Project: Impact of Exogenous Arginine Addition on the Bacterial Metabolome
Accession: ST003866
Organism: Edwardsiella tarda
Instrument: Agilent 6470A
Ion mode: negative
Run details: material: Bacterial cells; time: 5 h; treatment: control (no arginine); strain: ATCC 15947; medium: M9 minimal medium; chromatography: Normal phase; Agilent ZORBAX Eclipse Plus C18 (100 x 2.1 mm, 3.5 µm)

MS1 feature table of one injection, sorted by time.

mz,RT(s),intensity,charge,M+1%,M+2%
390.213,566,1.4e6,-,-,-
121.028,566,8.7e5,-,-,-
939.500,566,7.6e5,-,-,-
241.217,566,5.1e6,-,-,-
550.279,566,3.9e6,-,-,-
505.279,566,2.6e6,2,57,-
467.284,566,1.4e6,-,-,-
477.223,566,1.3e6,-,-,-
479.241,566,1.2e6,-,-,-
572.299,566,9.2e5,-,-,-
423.831,567,3.1e6,-,-,-
495.218,567,2.2e6,-,-,-
498.586,567,2.2e6,-,-,-
493.257,567,2.1e6,-,-,-
130.928,567,9.9e5,-,-,-
310.930,567,9.6e5,-,-,-
552.330,567,8.3e5,-,-,-
606.340,567,7.5e5,-,-,-
174.955,568,4.0e6,-,-,-
464.295,568,2.7e6,-,-,-
422.256,568,2.5e6,-,-,-
129.974,568,1.8e6,-,-,-
484.952,568,1.5e6,-,-,-
495.352,568,1.1e6,-,-,-
378.918,568,1.1e6,-,-,-
158.977,568,1.0e6,-,-,-
674.296,568,7.4e5,-,-,-
616.287,568,4.5e6,1,28,-
387.174,568,2.7e6,2,36,-
148.576,568,2.1e6,-,-,-
516.916,568,2.0e6,-,-,-
411.242,568,1.9e6,-,-,-
613.362,568,1.5e6,1,32,-
594.574,568,1.2e6,-,-,-
701.318,568,1.1e6,-,-,-
612.331,568,1.0e6,-,-,-
148.580,568,1.0e6,-,-,-
242.220,568,9.5e5,-,-,-
1016.551,568,8.9e5,-,-,-
960.560,568,8.2e5,-,-,-
602.863,568,7.9e5,-,-,-
575.353,569,1.3e6,-,-,-
552.876,569,1.2e6,-,-,-
524.298,569,1.1e6,-,-,-
665.280,569,8.5e5,-,-,-
550.879,569,8.1e5,-,-,-
647.216,569,5.2e6,1,32,-
775.356,569,5.1e6,1,40,10
507.271,569,3.0e6,-,-,-
583.286,569,1.8e6,-,-,-
198.931,569,1.4e6,-,-,-
594.029,569,9.7e5,-,-,-
554.872,569,8.8e5,-,-,-
117.935,569,8.3e5,-,-,-
522.908,569,7.8e5,-,-,-
470.911,569,7.7e5,-,-,-
641.282,570,3.5e6,1,26,-
533.251,570,2.6e6,-,-,-
518.914,570,2.3e6,-,-,-
588.898,570,1.6e6,-,-,-
608.284,570,1.5e6,-,-,-
594.249,570,1.1e6,-,-,-
914.516,570,9.5e5,-,-,-
735.348,570,7.6e5,-,-,-
601.293,570,7.1e5,-,-,-
419.221,570,2.4e6,-,-,-
482.289,570,1.5e6,-,-,-
634.301,570,1.4e6,-,-,-
154.825,570,1.2e6,-,-,-
673.347,570,1.1e6,-,-,-
613.329,570,1.1e6,-,-,-
582.282,570,1.1e6,-,-,-
517.304,570,1.0e6,-,-,-
173.925,570,8.1e5,-,-,-
640.309,571,4.1e6,-,-,-
674.330,571,3.6e6,1,33,-
554.324,571,3.0e6,1,34,-
598.315,571,2.5e6,-,-,-
628.287,571,2.3e6,-,-,-
635.331,571,2.2e6,-,-,-
295.188,571,1.9e6,-,-,-
631.247,571,1.8e6,-,-,-
632.331,571,1.7e6,-,-,-
660.313,571,1.7e6,1,48,-
548.264,571,1.6e6,-,-,-
515.239,571,1.3e6,-,-,-
582.528,571,1.1e6,-,-,-
271.227,571,9.7e5,-,-,-
508.273,571,9.2e5,-,-,-
614.270,571,7.8e5,-,-,-
659.332,571,7.6e5,-,-,-
562.278,572,6.2e6,1,21,-
564.293,572,5.8e6,1,37,-
590.309,572,4.7e6,-,-,-
123.821,572,4.7e6,-,-,-
279.232,572,4.4e6,-,-,-
605.321,572,4.0e6,-,-,-
643.298,572,3.0e6,-,-,-
602.322,572,2.8e6,-,-,-
143.828,572,2.3e6,-,-,-
